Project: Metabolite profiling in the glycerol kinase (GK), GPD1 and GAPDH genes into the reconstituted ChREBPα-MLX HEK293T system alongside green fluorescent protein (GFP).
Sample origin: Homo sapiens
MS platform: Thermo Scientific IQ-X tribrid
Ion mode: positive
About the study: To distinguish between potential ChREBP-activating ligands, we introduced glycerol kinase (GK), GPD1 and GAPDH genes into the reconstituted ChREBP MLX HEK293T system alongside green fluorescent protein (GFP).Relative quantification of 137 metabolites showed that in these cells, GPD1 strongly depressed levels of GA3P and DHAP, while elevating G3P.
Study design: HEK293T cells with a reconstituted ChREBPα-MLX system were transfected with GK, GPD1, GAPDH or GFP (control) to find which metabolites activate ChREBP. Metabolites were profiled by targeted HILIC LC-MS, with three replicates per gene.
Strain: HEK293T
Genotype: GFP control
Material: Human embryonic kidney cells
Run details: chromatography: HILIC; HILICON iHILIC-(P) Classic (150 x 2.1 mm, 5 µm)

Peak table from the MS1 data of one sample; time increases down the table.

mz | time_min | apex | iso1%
104.066 | 7.82 | 1.9e5 | -
99.055 | 7.82 | 1.8e5 | -
176.056 | 7.82 | 1.7e5 | -
242.078 | 7.82 | 1.4e5 | -
220.082 | 7.82 | 1.3e5 | -
450.184 | 7.82 | 1.1e5 | -
91.052 | 7.82 | 1.0e5 | -
74.024 | 7.82 | 8.3e4 | -
341.219 | 7.82 | 7.6e4 | -
391.183 | 7.82 | 7.3e4 | -
369.225 | 7.82 | 6.9e4 | -
238.093 | 7.82 | 5.5e4 | -
220.118 | 7.82 | 5.4e4 | -
136.076 | 7.82 | 4.9e4 | -
127.087 | 7.82 | 4.3e4 | -
266.056 | 7.82 | 4.0e4 | -
147.113 | 7.82 | 4.0e4 | -
274.069 | 7.84 | 6.3e5 | -
346.048 | 7.84 | 5.6e5 | 12
470.145 | 7.84 | 5.1e5 | 15
88.039 | 7.84 | 3.0e5 | -
87.045 | 7.84 | 1.5e5 | -
359.193 | 7.84 | 1.0e5 | -
98.060 | 7.84 | 7.0e4 | -
510.160 | 7.84 | 5.5e4 | -
214.012 | 7.84 | 5.4e4 | -
144.077 | 7.84 | 3.5e4 | -
104.063 | 7.87 | 5.3e4 | -
310.114 | 7.89 | 4.4e5 | 10
275.053 | 7.89 | 2.9e5 | -
361.101 | 7.89 | 2.7e5 | -
144.066 | 7.89 | 2.6e5 | -
329.194 | 7.89 | 1.1e5 | -
80.050 | 7.89 | 9.8e4 | -
312.025 | 7.89 | 8.6e4 | -
345.128 | 7.89 | 5.9e4 | -
115.050 | 7.89 | 4.9e4 | -
288.119 | 7.89 | 4.2e4 | -
285.120 | 7.92 | 5.2e5 | -
266.124 | 7.92 | 5.1e5 | -
304.162 | 7.92 | 4.5e5 | -
131.082 | 7.92 | 3.4e5 | -
950.934 | 7.92 | 3.1e5 | -
194.085 | 7.92 | 2.9e5 | -
377.204 | 7.92 | 2.4e5 | -
249.108 | 7.92 | 1.9e5 | -
164.056 | 7.92 | 1.8e5 | -
950.823 | 7.92 | 1.6e5 | -
387.154 | 7.92 | 1.6e5 | -
355.235 | 7.92 | 1.6e5 | -
105.068 | 7.92 | 1.5e5 | -
315.159 | 7.92 | 1.5e5 | -
234.020 | 7.92 | 1.4e5 | -
951.157 | 7.92 | 1.3e5 | -
286.151 | 7.92 | 1.2e5 | -
951.268 | 7.92 | 1.1e5 | -
271.104 | 7.92 | 9.8e4 | -
246.080 | 7.92 | 9.3e4 | -
292.103 | 7.92 | 8.9e4 | -
250.051 | 7.92 | 8.6e4 | -
170.093 | 7.92 | 8.6e4 | -
301.187 | 7.92 | 8.1e4 | -
343.165 | 7.92 | 7.5e4 | -
589.284 | 7.92 | 6.1e4 | -
176.103 | 7.92 | 6.0e4 | -
460.241 | 7.92 | 4.6e4 | -
84.081 | 7.92 | 4.3e4 | -
141.066 | 7.92 | 4.1e4 | -
296.067 | 7.92 | 4.0e4 | -
142.086 | 7.92 | 3.7e4 | -
401.215 | 7.92 | 3.5e4 | -
101.060 | 7.94 | 3.5e5 | -
192.033 | 7.94 | 3.4e5 | -
152.049 | 7.94 | 2.6e5 | -
246.182 | 7.94 | 2.3e5 | -
100.076 | 7.94 | 2.0e5 | -
219.098 | 7.94 | 1.7e5 | -
146.027 | 7.94 | 1.0e5 | -
365.204 | 7.94 | 6.6e4 | -
315.143 | 7.97 | 2.6e5 | -
395.162 | 7.97 | 2.6e5 | -
411.166 | 7.97 | 2.1e5 | -
441.177 | 7.97 | 1.5e5 | -
439.976 | 7.97 | 1.3e5 | -
235.634 | 7.97 | 1.2e5 | -
230.186 | 7.97 | 1.1e5 | -
353.124 | 7.97 | 1.0e5 | -
452.188 | 7.97 | 7.8e4 | -
491.158 | 7.99 | 4.4e4 | -
185.071 | 8.04 | 6.0e5 | -
125.000 | 8.04 | 5.0e5 | -
427.107 | 8.04 | 3.8e5 | -
91.784 | 8.04 | 2.4e5 | -
405.096 | 8.04 | 2.1e5 | -
320.037 | 8.04 | 2.1e5 | -
242.060 | 8.04 | 2.0e5 | -
91.786 | 8.04 | 1.9e5 | -
407.116 | 8.04 | 1.6e5 | -
389.122 | 8.04 | 1.6e5 | -
431.119 | 8.04 | 1.5e5 | -
184.733 | 8.04 | 1.3e5 | -
183.417 | 8.04 | 1.2e5 | -
238.045 | 8.04 | 1.2e5 | -
130.061 | 8.04 | 1.1e5 | -
254.019 | 8.04 | 1.1e5 | -
186.053 | 8.04 | 1.0e5 | -
369.119 | 8.04 | 8.2e4 | -
578.227 | 8.04 | 8.0e4 | -
276.156 | 8.04 | 6.9e4 | -
421.112 | 8.04 | 6.4e4 | -
123.041 | 8.04 | 5.5e4 | -
289.977 | 8.04 | 5.1e4 | -
307.107 | 8.04 | 4.8e4 | -
437.086 | 8.04 | 4.7e4 | -
80.974 | 8.04 | 4.0e4 | -
184.058 | 8.07 | 3.8e5 | -
184.055 | 8.07 | 9.8e4 | -
102.091 | 8.07 | 5.0e4 | -
264.055 | 8.07 | 4.8e4 | -
71.073 | 8.07 | 3.4e4 | -
309.130 | 8.10 | 5.6e5 | 15
378.070 | 8.12 | 2.4e5 | -
146.118 | 8.12 | 1.9e5 | -
112.051 | 8.12 | 7.4e4 | -
98.984 | 8.15 | 6.0e5 | -
255.065 | 8.15 | 4.0e5 | -
356.087 | 8.15 | 3.3e5 | -
103.087 | 8.15 | 2.5e5 | -
252.108 | 8.15 | 1.9e5 | -
85.076 | 8.15 | 1.8e5 | -
119.082 | 8.15 | 1.8e5 | -
184.094 | 8.15 | 1.5e5 | -
199.017 | 8.15 | 1.5e5 | -
363.077 | 8.15 | 1.5e5 | -
442.051 | 8.15 | 1.4e5 | -
250.998 | 8.15 | 1.4e5 | -
235.093 | 8.15 | 1.3e5 | -
263.050 | 8.15 | 1.2e5 | -
394.043 | 8.15 | 1.1e5 | -
351.042 | 8.15 | 8.9e4 | -
258.984 | 8.15 | 7.3e4 | -
178.072 | 8.15 | 6.8e4 | -
164.092 | 8.15 | 6.8e4 | -
87.092 | 8.15 | 6.5e4 | -
160.133 | 8.15 | 6.1e4 | -
128.118 | 8.15 | 5.7e4 | -
111.092 | 8.15 | 5.4e4 | -
147.113 | 8.15 | 4.4e4 | -
296.117 | 8.20 | 1.2e5 | -
340.029 | 8.20 | 5.6e4 | -
184.099 | 8.20 | 4.4e4 | -
88.022 | 8.20 | 3.6e4 | -
191.066 | 8.22 | 2.6e5 | -
205.082 | 8.22 | 2.4e5 | -
187.072 | 8.22 | 2.3e5 | -
204.123 | 8.22 | 1.7e5 | -
244.166 | 8.22 | 1.7e5 | -
325.044 | 8.22 | 1.3e5 | -
208.170 | 8.22 | 1.2e5 | -
329.219 | 8.22 | 1.2e5 | -
194.085 | 8.22 | 1.2e5 | -
113.071 | 8.22 | 1.1e5 | -
336.123 | 8.22 | 1.1e5 | -
246.080 | 8.22 | 9.8e4 | -
490.226 | 8.22 | 9.4e4 | -
116.073 | 8.22 | 9.0e4 | -
202.181 | 8.22 | 8.3e4 | -
115.123 | 8.22 | 6.6e4 | -
115.087 | 8.22 | 6.4e4 | -
560.080 | 8.22 | 5.3e4 | -
120.102 | 8.22 | 5.3e4 | -
116.074 | 8.22 | 3.7e4 | -
150.055 | 8.22 | 3.7e4 | -
260.053 | 8.25 | 6.1e5 | 6
276.119 | 8.25 | 2.4e5 | -
333.177 | 8.25 | 1.9e5 | 14
425.045 | 8.25 | 1.3e5 | -
194.118 | 8.25 | 9.0e4 | -
272.172 | 8.25 | 9.0e4 | -
214.091 | 8.25 | 6.3e4 | -
218.114 | 8.25 | 6.1e4 | -
165.113 | 8.25 | 5.8e4 | -
242.043 | 8.25 | 5.4e4 | -
172.116 | 8.25 | 3.5e4 | -
791.156 | 8.28 | 1.9e5 | 35
305.081 | 8.28 | 1.3e5 | -
136.590 | 8.28 | 4.9e4 | -
867.135 | 8.28 | 3.7e4 | -
296.065 | 8.28 | 3.5e4 | -
391.194 | 8.30 | 1.2e5 | -
422.037 | 8.33 | 3.8e5 | 15
625.116 | 8.33 | 3.7e5 | 24
489.116 | 8.33 | 3.2e5 | 11
126.055 | 8.33 | 2.6e5 | 9
646.045 | 8.33 | 1.7e5 | 20
630.071 | 8.33 | 1.6e5 | -
322.107 | 8.33 | 1.5e5 | -
96.044 | 8.33 | 1.4e5 | -
572.069 | 8.33 | 1.3e5 | -
98.060 | 8.33 | 1.1e5 | -
